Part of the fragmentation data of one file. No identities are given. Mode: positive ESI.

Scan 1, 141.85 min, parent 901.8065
46.065 21
57.070 23
67.055 26
81.070 41
95.085 36
245.227 24
261.221 26
263.236 77
264.240 34
289.252 46
290.256 25
337.271 27
339.288 21
577.517 97
578.523 165
599.501 245
600.506 479
601.516 218
602.522 378
603.533 482
604.537 999
605.541 117
606.552 38
627.534 65
628.538 197
629.543 22
866.766 36
884.777 363
885.779 39
901.804 946

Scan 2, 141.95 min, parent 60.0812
44.050 999
45.058 260
60.081 146

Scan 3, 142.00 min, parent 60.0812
43.018 30
44.050 999
45.058 227
60.081 182

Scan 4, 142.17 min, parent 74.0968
44.050 412
45.058 52
46.066 999
74.097 257

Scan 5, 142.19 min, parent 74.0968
44.050 349
45.058 91
46.065 999
74.097 166

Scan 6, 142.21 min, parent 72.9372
41.039 141
42.032 26
43.017 21
43.053 62
44.014 41
44.049 118
44.996 55
45.034 317
55.934 898
57.031 40
57.056 40
72.937 999

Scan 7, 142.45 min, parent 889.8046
46.066 76
69.070 26
81.069 37
122.104 23
263.237 83
264.241 37
282.279 28
327.287 24
328.293 29
575.497 23
589.519 583
590.522 999
591.528 242
592.538 430
593.536 34
601.520 196
602.521 482
603.530 142
604.538 206
605.537 21
618.555 25
872.781 59
873.778 23
889.802 661

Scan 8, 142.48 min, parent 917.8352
46.066 999
917.835 150

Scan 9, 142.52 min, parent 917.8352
46.065 999
47.069 73
917.826 183

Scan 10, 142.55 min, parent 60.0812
43.017 36
44.050 999
45.058 350
60.081 104

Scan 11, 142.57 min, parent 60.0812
44.050 999
45.058 405
60.080 178

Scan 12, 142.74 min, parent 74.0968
44.050 329
45.057 30
46.066 999
74.097 232

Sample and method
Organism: Homo sapiens
Acquired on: 6545 Q-TOF LC/MS
Run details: dose: 10 uL injection
Dataset: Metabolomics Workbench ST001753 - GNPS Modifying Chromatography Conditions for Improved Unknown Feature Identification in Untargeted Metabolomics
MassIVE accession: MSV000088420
